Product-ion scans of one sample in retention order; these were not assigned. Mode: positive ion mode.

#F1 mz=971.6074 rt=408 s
104.109 ... 8
184.076 ... 10
459.246 ... 11
496.340 ... 100
497.342 ... 14
518.324 ... 88
518.390 ... 5
519.323 ... 37

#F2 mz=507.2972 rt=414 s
88.998 ... 10
104.105 ... 17
124.998 ... 10
133.100 ... 10
135.001 ... 10
136.929 ... 12
155.012 ... 10
177.059 ... 10
178.904 ... 13
183.109 ... 11
184.074 ... 100
195.001 ... 18
233.082 ... 10
241.039 ... 12
258.107 ... 10
259.112 ... 10
265.254 ... 9
276.963 ... 11
291.164 ... 11
314.274 ... 15
336.652 ... 10
337.275 ... 31
347.127 ... 10
354.143 ... 10
405.171 ... 12
461.260 ... 16
475.217 ... 76
476.209 ... 20
476.765 ... 10
478.327 ... 16
486.194 ... 10
486.266 ... 16
496.339 ... 23
497.341 ... 21
497.470 ... 10
505.350 ... 18

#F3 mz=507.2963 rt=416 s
58.982 ... 14
95.085 ... 25
104.106 ... 26
147.118 ... 16
151.980 ... 13
184.071 ... 100
191.905 ... 14
204.119 ... 16
258.115 ... 16
271.984 ... 13
277.165 ... 17
302.019 ... 13
337.274 ... 21
339.227 ... 13
339.294 ... 18
357.716 ... 17
364.298 ... 16
440.270 ... 14
445.271 ... 32
446.272 ... 20
461.258 ... 18
462.252 ... 14
471.163 ... 16
475.210 ... 25
475.730 ... 17
476.211 ... 15
476.759 ... 15
478.257 ... 15
487.342 ... 17
496.341 ... 39
497.331 ... 14
497.377 ... 13
504.295 ... 12
504.351 ... 20
505.287 ... 20
505.342 ... 18

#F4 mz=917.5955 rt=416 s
104.106 ... 6
216.062 ... 4
308.294 ... 4
339.288 ... 29
340.290 ... 13
342.289 ... 5
419.248 ... 11
438.296 ... 33
439.298 ... 9
462.296 ... 19
463.298 ... 5
466.076 ... 4
480.306 ... 100
481.311 ... 21
482.312 ... 7
482.352 ... 13

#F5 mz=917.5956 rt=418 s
104.109 ... 25
105.047 ... 11
179.066 ... 11
184.073 ... 20
216.064 ... 13
266.274 ... 10
284.288 ... 13
308.290 ... 18
339.287 ... 58
340.295 ... 13
340.323 ... 10
399.994 ... 12
419.251 ... 13
420.267 ... 9
438.298 ... 100
439.298 ... 19
440.300 ... 17
462.289 ... 13
462.368 ... 10
462.398 ... 10
464.473 ... 12
480.309 ... 94
480.338 ... 53
481.309 ... 45
481.347 ... 17
482.315 ... 13
482.358 ... 30
483.363 ... 13
504.308 ... 10
518.324 ... 17
524.264 ... 11
525.338 ... 9
544.337 ... 25
580.208 ... 9
636.072 ... 10
672.423 ... 9

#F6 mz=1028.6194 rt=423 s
102.058 ... 13
104.105 ... 34
133.111 ... 13
174.132 ... 9
184.076 ... 13
399.228 ... 11
440.197 ... 9
443.271 ... 9
481.987 ... 10
485.256 ... 20
496.346 ... 10
503.162 ... 12
510.356 ... 18
510.413 ... 12
511.357 ... 13
518.334 ... 19
522.352 ... 58
522.632 ... 10
523.363 ... 11
524.019 ... 10
529.823 ... 10
532.318 ... 14
544.335 ... 100
545.341 ... 26
545.458 ... 10
548.366 ... 24
548.402 ... 20
561.328 ... 10
567.320 ... 9
570.353 ... 11
572.403 ... 10
593.471 ... 11
594.324 ... 12
617.225 ... 10
681.258 ... 10
950.211 ... 9

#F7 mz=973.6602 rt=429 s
97.949 ... 11
104.109 ... 30
105.108 ... 13
134.016 ... 11
136.074 ... 11
199.126 ... 14
225.062 ... 13
355.191 ... 10
414.163 ... 12
439.170 ... 10
459.253 ... 17
464.308 ... 29
465.391 ... 11
473.257 ... 18
474.249 ... 13
486.293 ... 14
492.367 ... 15
499.298 ... 12
507.357 ... 11
508.376 ... 38
509.375 ... 22
510.186 ... 14
510.354 ... 100
511.361 ... 30
511.440 ... 13
512.359 ... 18
516.442 ... 13
532.329 ... 32
533.351 ... 10
541.434 ... 12
544.336 ... 16
570.352 ... 16
576.112 ... 12
607.283 ... 12
608.199 ... 12
687.314 ... 11

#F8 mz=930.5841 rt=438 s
86.094 ... 7
104.106 ... 10
242.165 ... 9
260.047 ... 11
267.251 ... 8
285.205 ... 10
305.015 ... 11
310.315 ... 7
330.065 ... 7
337.276 ... 9
339.290 ... 9
340.297 ... 8
341.304 ... 100
342.309 ... 38
382.363 ... 7
409.070 ... 8
410.974 ... 8
421.261 ... 8
456.302 ... 7
464.312 ... 9
471.278 ... 10
472.244 ... 10
477.242 ... 8
479.276 ... 8
480.356 ... 9
482.324 ... 8
483.324 ... 16
493.224 ... 10
508.299 ... 12
515.320 ... 8
526.302 ... 10
546.355 ... 10
567.150 ... 7
644.872 ... 10
746.678 ... 8
874.460 ... 9

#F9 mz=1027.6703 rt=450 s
104.107 ... 22
105.111 ... 8
184.073 ... 10
283.181 ... 8
321.062 ... 12
410.398 ... 8
484.565 ... 10
485.204 ... 11
487.291 ... 8
507.371 ... 8
518.323 ... 15
523.782 ... 9
524.251 ... 7
524.373 ... 47
525.381 ... 8
526.392 ... 8
542.355 ... 8
543.203 ... 12
545.350 ... 13
546.352 ... 100
546.464 ... 16
547.250 ... 11
547.352 ... 25
547.429 ... 13
548.376 ... 16
549.028 ... 10
549.373 ... 22
550.482 ... 12
558.810 ... 7
562.326 ... 13
563.326 ... 13
564.501 ... 8
571.014 ... 7
577.201 ... 8
916.963 ... 8
985.570 ... 12

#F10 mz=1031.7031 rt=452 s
104.111 ... 5
178.979 ... 7
282.148 ... 5
373.037 ... 5
444.281 ... 6
444.930 ... 5
447.689 ... 5
475.714 ... 7
484.233 ... 5
487.275 ... 5
488.287 ... 6
491.336 ... 8
506.362 ... 9
508.384 ... 6
512.322 ... 7
514.290 ... 5
523.801 ... 7
524.142 ... 7
524.371 ... 100
525.371 ... 24
526.382 ... 7
546.288 ... 5
546.353 ... 43
546.412 ... 12
547.356 ... 18
547.441 ... 6
548.387 ... 7
549.362 ... 7
578.339 ... 5
581.402 ... 6
598.270 ... 6
602.674 ... 5
628.466 ... 5
788.129 ... 6
897.446 ... 5
1012.569 ... 5

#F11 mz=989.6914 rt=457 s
86.095 ... 14
104.105 ... 24
184.077 ... 18
228.977 ... 12
242.301 ... 11
312.314 ... 9
315.001 ... 10
331.226 ... 13
341.315 ... 21
367.975 ... 9
371.163 ... 11
410.093 ... 11
412.245 ... 12
430.773 ... 16
447.497 ... 9
466.334 ... 19
487.485 ... 12
504.203 ... 10
506.362 ... 9
507.368 ... 9
509.793 ... 10
510.305 ... 10
510.399 ... 13
514.327 ... 11
515.338 ... 12
524.129 ... 11
524.369 ... 100
524.457 ... 10
525.375 ... 52
526.300 ... 9
526.374 ... 23
546.351 ... 12
557.140 ... 12
572.372 ... 13
573.569 ... 9
727.430 ... 12

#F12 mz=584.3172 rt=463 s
89.059 ... 15
101.006 ... 17
126.040 ... 18
141.063 ... 15
154.071 ... 14
156.085 ... 38
168.056 ... 18
172.078 ... 25
184.083 ... 14
247.079 ... 17
271.098 ... 16
277.218 ... 14
285.181 ... 15
299.084 ... 17
317.094 ... 43
319.085 ... 15
339.341 ... 14
340.228 ... 23
340.279 ... 15
341.236 ... 24
350.229 ... 16
367.233 ... 22
368.249 ... 13
385.252 ... 40
385.322 ... 14
386.249 ... 21
387.232 ... 17
395.980 ... 15
439.295 ... 33
489.200 ... 14
522.317 ... 14
522.325 ... 14
542.322 ... 13
563.891 ... 17
567.295 ... 14
584.320 ... 100

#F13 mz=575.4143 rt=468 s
104.109 ... 29
105.109 ... 14
130.998 ... 12
132.953 ... 9
163.016 ... 11
164.932 ... 9
184.075 ... 79
185.075 ... 11
210.975 ... 10
219.002 ... 13
222.876 ... 10
258.105 ... 11
260.994 ... 14
268.954 ... 9
269.185 ... 10
310.844 ... 13
318.113 ... 10
325.229 ... 11
333.236 ... 10
353.280 ... 10
375.333 ... 13
393.348 ... 15
394.342 ... 11
400.250 ... 11
406.333 ... 10
417.208 ... 9
442.289 ... 12
482.267 ... 10
485.095 ... 11
496.979 ... 9
512.272 ... 9
518.318 ... 10
533.284 ... 17
539.384 ... 14
573.369 ... 10
575.414 ... 100

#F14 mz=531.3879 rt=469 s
93.029 ... 9
104.106 ... 10
109.106 ... 15
146.982 ... 16
159.045 ... 13
176.071 ... 14
176.988 ... 13
184.074 ... 11
195.002 ... 12
240.103 ... 11
242.289 ... 14
255.052 ... 14
259.916 ... 13
308.860 ... 7
333.179 ... 11
334.057 ... 12
335.304 ... 10
337.211 ... 11
340.273 ... 11
341.296 ... 26
372.918 ... 9
373.118 ... 9
392.760 ... 7
399.188 ... 9
413.254 ... 9
427.293 ... 11
439.005 ... 9
454.305 ... 10
460.247 ... 13
461.259 ... 9
477.264 ... 10
489.096 ... 9
494.293 ... 9
495.142 ... 9
529.297 ... 13
531.386 ... 100

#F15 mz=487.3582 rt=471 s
115.059 ... 8
135.116 ... 12
225.151 ... 11
242.867 ... 6
281.848 ... 5
297.113 ... 9
345.115 ... 4
348.851 ... 7
350.993 ... 7
364.262 ... 8
392.748 ... 4
399.255 ... 8
405.291 ... 10
417.191 ... 7
444.356 ... 6
487.362 ... 100

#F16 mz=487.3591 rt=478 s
112.080 ... 11
164.024 ... 9
188.064 ... 9
191.034 ... 12
208.109 ... 11
208.789 ... 8
213.105 ... 14
232.994 ... 8
265.039 ... 13
311.292 ... 11
313.900 ... 8
315.155 ... 8
323.170 ... 6
327.077 ... 9
335.089 ... 10
343.190 ... 10
344.170 ... 5
345.203 ... 10
353.235 ... 7
356.194 ... 7
367.201 ... 6
371.149 ... 11
423.324 ... 9
438.201 ... 8
461.224 ... 12
479.067 ... 5
484.324 ... 10
484.543 ... 6
485.335 ... 6
487.361 ... 100

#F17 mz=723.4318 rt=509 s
77.938 ... 14
131.848 ... 15
184.035 ... 14
251.073 ... 11
262.029 ... 10
290.825 ... 11
302.258 ... 11
338.079 ... 11
343.219 ... 14
353.266 ... 14
362.992 ... 12
371.265 ... 16
372.181 ... 15
372.299 ... 13
373.212 ... 100
374.219 ... 23
375.440 ... 11
379.340 ... 15
392.281 ... 13
394.199 ... 12
395.171 ... 11
395.335 ... 11
396.189 ... 11
397.200 ... 12
402.239 ... 14
405.087 ... 14
407.150 ... 13
425.273 ... 13
453.258 ... 11
468.316 ... 12
542.482 ... 18
543.488 ... 20
584.295 ... 13
586.286 ... 13
640.407 ... 12
666.496 ... 27

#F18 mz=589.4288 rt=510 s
93.071 ... 13
136.049 ... 11
140.071 ... 9
175.121 ... 18
176.087 ... 15
209.028 ... 15
214.961 ... 14
232.137 ... 12
262.097 ... 12
283.235 ... 14
287.085 ... 16
301.215 ... 12
309.224 ... 11
309.332 ... 13
311.090 ... 10
331.210 ... 12
351.232 ... 12
362.182 ... 11
373.214 ... 11
378.153 ... 14
382.242 ... 15
391.096 ... 9
393.336 ... 13
394.665 ... 12
396.777 ... 12
411.373 ... 10
440.326 ... 14
453.233 ... 13
467.375 ... 9
491.103 ... 13
512.336 ... 14
527.570 ... 10
570.393 ... 11
581.872 ... 9
587.588 ... 10
589.429 ... 100

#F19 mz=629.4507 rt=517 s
71.993 ... 4
138.860 ... 4
159.002 ... 4
213.094 ... 4
262.740 ... 4
325.212 ... 38
326.214 ... 10
329.386 ... 4
346.239 ... 4
347.243 ... 5
349.210 ... 100
349.258 ... 6
350.216 ... 27
351.211 ... 12
572.386 ... 4
627.429 ... 5
629.458 ... 4

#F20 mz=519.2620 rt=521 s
86.104 ... 7
104.104 ... 5
146.986 ... 6
184.079 ... 7
198.079 ... 7
198.866 ... 6
227.190 ... 5
233.001 ... 5
235.239 ... 7
251.059 ... 6
252.051 ... 7
264.267 ... 5
272.969 ... 6
274.999 ... 6
283.118 ... 6
288.984 ... 6
309.217 ... 6
313.239 ... 5
314.084 ... 7
318.209 ... 5
351.988 ... 5
363.174 ... 6
365.178 ... 5
453.225 ... 6
455.301 ... 6
459.248 ... 13
463.173 ... 5
465.220 ... 5
477.768 ... 7
505.185 ... 5
515.387 ... 5
516.350 ... 6
516.394 ... 6
517.399 ... 5
517.451 ... 5
519.262 ... 100

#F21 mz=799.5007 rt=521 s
88.044 ... 6
182.083 ... 6
184.070 ... 6
185.073 ... 6
224.070 ... 6
237.137 ... 6
259.977 ... 8
283.995 ... 7
291.959 ... 7
303.234 ... 7
352.220 ... 7
355.278 ... 8
365.683 ... 6
377.357 ... 6
416.266 ... 6
423.124 ... 8
450.867 ... 9
459.301 ... 12
462.267 ... 11
480.265 ... 7
482.277 ... 6
492.249 ... 8
497.268 ... 10
499.326 ... 6
501.087 ... 6
515.843 ... 6
517.017 ... 6
519.263 ... 100
519.855 ... 6
520.267 ... 29
521.266 ... 13
522.278 ... 7
553.168 ... 7
611.323 ... 6
785.386 ... 7
797.443 ... 7

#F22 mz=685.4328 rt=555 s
87.049 ... 11
111.028 ... 12
117.089 ... 12
132.987 ... 10
135.038 ... 8
162.909 ... 9
162.942 ... 12
166.062 ... 14
184.072 ... 100
184.098 ... 15
185.145 ... 13
231.017 ... 10
233.183 ... 11
281.081 ... 10
327.228 ... 9
337.097 ... 10
341.917 ... 9
349.271 ... 13
349.780 ... 10
367.075 ... 10
369.394 ... 15
371.165 ... 9
380.918 ... 14
411.332 ... 9
412.341 ... 9
442.238 ... 9
515.196 ... 11
523.682 ... 10
542.327 ... 9
609.412 ... 9
615.349 ... 9
640.488 ... 10
679.447 ... 9
683.526 ... 11
683.646 ... 10
685.434 ... 27

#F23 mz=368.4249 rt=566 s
70.045 ... 10
95.043 ... 6
98.071 ... 9
107.084 ... 12
109.106 ... 16
140.073 ... 11
141.995 ... 10
143.084 ... 12
145.103 ... 9
161.137 ... 8
174.996 ... 11
176.068 ... 9
177.835 ... 13
179.149 ... 9
183.187 ... 16
184.888 ... 12
186.907 ... 9
187.182 ... 5
193.122 ... 10
231.202 ... 7
247.239 ... 5
268.269 ... 6
271.270 ... 7
272.975 ... 5
293.152 ... 10
324.323 ... 59
325.330 ... 28
327.678 ... 7
334.144 ... 5
335.315 ... 11
344.071 ... 12
349.315 ... 6
365.029 ... 10
368.422 ... 100

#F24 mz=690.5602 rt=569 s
119.085 ... 10
125.003 ... 13
141.058 ... 13
184.073 ... 100
185.073 ... 13
185.892 ... 11
188.907 ... 8
190.904 ... 10
206.089 ... 11
212.074 ... 11
255.162 ... 12
257.250 ... 14
265.136 ... 12
352.786 ... 9
355.041 ... 9
357.138 ... 9
371.177 ... 9
372.967 ... 10
374.285 ... 10
375.243 ... 14
386.017 ... 9
397.336 ... 11
398.112 ... 10
409.321 ... 9
437.206 ... 8
445.273 ... 9
465.236 ... 10
505.344 ... 10
516.338 ... 9
520.702 ... 9
684.196 ... 10
686.429 ... 19
687.440 ... 16
687.492 ... 24
687.528 ... 9
688.341 ... 9

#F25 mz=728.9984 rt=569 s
99.077 ... 7
117.093 ... 8
130.101 ... 8
136.962 ... 7
175.129 ... 10
181.954 ... 7
185.072 ... 9
186.118 ... 11
203.129 ... 12
225.103 ... 7
233.176 ... 13
244.167 ... 9
258.153 ... 7
283.074 ... 7
302.206 ... 10
313.193 ... 7
342.192 ... 8
350.985 ... 11
398.770 ... 11
453.152 ... 8
548.627 ... 10
587.558 ... 7
603.405 ... 7
666.475 ... 14
667.477 ... 8
685.299 ... 7
685.431 ... 100
685.523 ... 7
685.627 ... 9
686.435 ... 54
686.575 ... 11
687.442 ... 18
711.671 ... 8
726.007 ... 8
726.725 ... 7
728.994 ... 13

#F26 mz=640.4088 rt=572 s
87.044 ... 35
117.097 ... 14
181.081 ... 11
189.123 ... 13
190.899 ... 11
199.881 ... 14
200.123 ... 11
203.122 ... 15
206.141 ... 11
233.175 ... 12
255.159 ... 12
258.162 ... 15
261.176 ... 12
282.271 ... 12
284.809 ... 12
302.838 ... 14
319.205 ... 12
333.239 ... 12
341.189 ... 12
359.192 ... 12
362.129 ... 12
363.314 ... 11
365.021 ... 13
377.198 ... 12
411.340 ... 15
427.744 ... 12
457.402 ... 13
490.318 ... 14
563.292 ... 11
571.332 ... 14
578.400 ... 12
631.923 ... 25
636.288 ... 14
638.431 ... 12
638.572 ... 13
640.410 ... 100

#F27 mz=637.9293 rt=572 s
80.943 ... 44
87.043 ... 52
145.086 ... 96
157.129 ... 55
175.141 ... 47
197.112 ... 53
200.122 ... 100
203.131 ... 65
226.953 ... 43
235.150 ... 43
255.235 ... 34
257.246 ... 40
258.165 ... 34
261.165 ... 66
263.166 ... 79
294.934 ... 36
301.177 ... 41
308.846 ... 34
319.202 ... 44
345.735 ... 40
346.789 ... 32
349.255 ... 40
377.241 ... 39
389.245 ... 35
417.243 ... 31
424.715 ... 32
436.330 ... 43
451.275 ... 31
476.820 ... 34
494.981 ... 43
507.966 ... 31
532.810 ... 39
604.743 ... 31
635.196 ... 36
637.926 ... 55

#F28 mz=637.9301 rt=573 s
87.044 ... 100
117.097 ... 22
133.093 ... 26
145.091 ... 20
157.128 ... 25
175.130 ... 22
200.120 ... 28
203.133 ... 62
229.142 ... 29
243.847 ... 22
258.172 ... 27
304.866 ... 25
320.222 ... 23
354.072 ... 22
382.770 ... 18
399.040 ... 23
425.154 ... 28
443.061 ... 23
457.266 ... 18
507.478 ... 22
526.268 ... 30
539.378 ... 23
541.092 ... 23
559.445 ... 19
567.324 ... 25
592.787 ... 18
619.473 ... 22
620.403 ... 19
635.156 ... 19
635.207 ... 20
635.311 ... 22
635.426 ... 40
635.962 ... 21

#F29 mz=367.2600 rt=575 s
93.069 ... 31
103.962 ... 16
107.084 ... 26
163.892 ... 10
181.150 ... 24
183.186 ... 11
184.183 ... 16
202.903 ... 25
207.138 ... 23
213.125 ... 16
274.194 ... 17
324.324 ... 100
324.357 ... 22
325.327 ... 27
349.315 ... 22

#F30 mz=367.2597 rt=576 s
78.026 ... 40
85.103 ... 22
99.048 ... 26
125.042 ... 42
128.142 ... 38
149.134 ... 35
163.152 ... 41
165.166 ... 30
182.095 ... 23
184.164 ... 29
258.980 ... 33
273.839 ... 20
279.267 ... 44
324.326 ... 100
325.328 ... 19
325.361 ... 39
333.278 ... 21
349.047 ... 43
349.322 ... 53
365.298 ... 22

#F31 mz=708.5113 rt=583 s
131.037 ... 14
132.099 ... 9
166.124 ... 11
184.079 ... 18
209.197 ... 8
213.091 ... 9
265.137 ... 9
266.251 ... 12
277.162 ... 9
312.290 ... 9
323.142 ... 15
367.324 ... 8
399.239 ... 9
415.305 ... 9
450.212 ... 9
459.305 ... 16
495.266 ... 43
498.411 ... 9
500.548 ... 13
536.243 ... 12
545.499 ... 8
551.327 ... 82
552.329 ... 31
568.362 ... 9
607.393 ... 100
607.453 ... 12
608.398 ... 28
623.966 ... 8
663.453 ... 43
664.456 ... 22
665.454 ... 20
669.458 ... 9
674.235 ... 10
683.994 ... 8
705.648 ... 8
706.421 ... 13

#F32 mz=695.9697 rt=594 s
87.043 ... 73
117.090 ... 65
133.088 ... 55
145.084 ... 53
175.136 ... 49
177.117 ... 47
190.900 ... 44
192.134 ... 45
200.121 ... 96
201.131 ... 56
203.125 ... 100
204.136 ... 78
215.182 ... 47
229.139 ... 86
258.165 ... 92
261.170 ... 92
267.163 ... 63
287.694 ... 47
291.216 ... 57
316.218 ... 65
319.209 ... 57
341.197 ... 57
369.356 ... 41
371.096 ... 46
377.272 ... 56
407.098 ... 41
414.880 ... 44
424.879 ... 41
425.142 ... 41
488.818 ... 41
576.719 ... 42
577.335 ... 42
663.449 ... 64
664.469 ... 79
680.536 ... 46
689.432 ... 50

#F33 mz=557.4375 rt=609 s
87.043 ... 15
154.167 ... 13
169.037 ... 16
172.078 ... 14
179.107 ... 15
184.059 ... 12
184.892 ... 12
190.900 ... 11
197.078 ... 13
199.084 ... 12
203.087 ... 12
208.918 ... 13
213.184 ... 13
217.051 ... 12
220.974 ... 16
222.979 ... 13
242.913 ... 15
284.829 ... 11
290.825 ... 11
297.288 ... 16
298.269 ... 12
310.280 ... 11
311.266 ... 14
321.137 ... 13
325.705 ... 11
341.310 ... 16
380.394 ... 14
408.479 ... 13
409.126 ... 13
409.310 ... 15
409.387 ... 12
410.337 ... 12
441.845 ... 11
554.338 ... 21
554.867 ... 20
557.439 ... 100

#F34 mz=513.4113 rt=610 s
140.115 ... 11
207.044 ... 8
256.265 ... 11
271.132 ... 9
278.865 ... 10
280.861 ... 8
283.258 ... 7
310.304 ... 10
315.131 ... 8
318.116 ... 13
336.795 ... 7
341.292 ... 11
344.181 ... 10
344.793 ... 8
347.178 ... 8
347.360 ... 9
356.267 ... 8
357.063 ... 8
358.823 ... 10
377.789 ... 8
406.256 ... 10
410.788 ... 12
427.271 ... 10
442.840 ... 15
444.808 ... 13
469.870 ... 10
470.318 ... 8
470.383 ... 9
471.358 ... 7
496.336 ... 8
506.337 ... 8
510.371 ... 8
510.820 ... 10
511.392 ... 8
511.433 ... 12
513.410 ... 100

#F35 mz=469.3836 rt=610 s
105.987 ... 14
116.063 ... 14
147.119 ... 18
184.891 ... 12
222.116 ... 12
225.175 ... 12
248.974 ... 8
284.826 ... 7
289.362 ... 13
318.169 ... 14
369.272 ... 17
371.154 ... 8
381.329 ... 11
426.282 ... 9
429.122 ... 14
430.289 ... 7
439.058 ... 12
466.313 ... 14
467.378 ... 7
467.813 ... 6
469.383 ... 100

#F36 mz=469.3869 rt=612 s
118.981 ... 9
135.119 ... 6
152.088 ... 7
160.903 ... 7
181.949 ... 6
193.089 ... 10
216.921 ... 6
237.222 ... 8
244.158 ... 8
252.266 ... 7
270.328 ... 5
274.798 ... 10
284.806 ... 6
291.810 ... 11
306.952 ... 8
315.195 ... 10
356.073 ... 11
395.266 ... 4
410.998 ... 7
412.116 ... 9
421.221 ... 6
426.303 ... 13
433.309 ... 9
442.406 ... 8
465.568 ... 6
467.238 ... 8
467.332 ... 9
469.387 ... 100

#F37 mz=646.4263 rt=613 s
99.086 ... 15
143.103 ... 13
157.118 ... 24
158.963 ... 12
164.917 ... 16
190.908 ... 13
203.124 ... 13
206.130 ... 18
215.165 ... 26
233.147 ... 14
235.170 ... 13
257.187 ... 11
310.876 ... 17
317.854 ... 17
320.838 ... 12
337.802 ... 12
362.842 ... 12
363.008 ... 14
363.069 ... 12
365.250 ... 16
371.231 ... 14
394.773 ... 13
405.324 ... 15
417.261 ... 12
426.414 ... 15
429.791 ... 11
446.733 ... 14
459.294 ... 12
475.004 ... 15
481.015 ... 12
481.269 ... 12
506.347 ... 12
586.986 ... 14
632.840 ... 12
644.441 ... 19
646.424 ... 100

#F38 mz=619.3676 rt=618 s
160.046 ... 10
222.982 ... 17
237.090 ... 9
244.969 ... 10
246.908 ... 11
281.837 ... 16
284.074 ... 10
284.811 ... 21
284.970 ... 14
300.825 ... 15
305.206 ... 9
311.268 ... 9
325.798 ... 10
351.182 ... 12
368.962 ... 12
375.937 ... 16
389.198 ... 12
412.179 ... 19
457.266 ... 10
473.280 ... 15
483.200 ... 11
515.308 ... 10
516.356 ... 9
543.258 ... 16
561.327 ... 10
568.385 ... 15
578.419 ... 10
588.377 ... 14
596.471 ... 15
596.879 ... 12
616.582 ... 28
617.347 ... 12
617.412 ... 11
617.475 ... 13
617.572 ... 12
619.364 ... 100

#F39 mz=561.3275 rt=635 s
140.068 ... 16
147.121 ... 15
158.972 ... 15
176.066 ... 12
179.967 ... 9
184.891 ... 9
190.900 ... 11
195.069 ... 10
227.019 ... 13
241.735 ... 13
247.984 ... 12
252.164 ... 11
278.182 ... 10
281.301 ... 10
281.841 ... 11
282.278 ... 22
285.806 ... 10
295.136 ... 9
310.308 ... 12
310.830 ... 9
397.157 ... 9
433.337 ... 11
443.120 ... 11
449.697 ... 9
467.778 ... 13
470.331 ... 10
479.210 ... 13
500.984 ... 9
513.334 ... 10
515.310 ... 27
537.860 ... 12
558.442 ... 15
559.377 ... 30
559.518 ... 100
559.585 ... 10
561.323 ... 59

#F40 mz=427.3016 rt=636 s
90.979 ... 13
134.017 ... 12
145.105 ... 11
149.129 ... 13
170.031 ... 11
182.896 ... 8
184.894 ... 12
185.925 ... 8
201.825 ... 13
204.057 ... 11
206.038 ... 7
220.853 ... 13
223.080 ... 13
226.952 ... 10
289.992 ... 11
300.953 ... 16
301.174 ... 8
324.183 ... 11
324.322 ... 8
338.357 ... 13
341.215 ... 7
346.830 ... 11
352.197 ... 7
357.153 ... 11
359.833 ... 9
361.165 ... 8
361.275 ... 12
371.166 ... 10
378.412 ... 10
382.133 ... 8
403.488 ... 13
410.998 ... 7
425.289 ... 9
425.362 ... 21
425.400 ... 12
427.304 ... 100

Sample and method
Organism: Mus musculus
Mass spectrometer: maXis
Sample: method: extraction ethanol-water (9:1); C18 positive ESI; extract: ethanol-water (9:1); genotype: specific pathogen free; health: healthy; sex: female
Dataset: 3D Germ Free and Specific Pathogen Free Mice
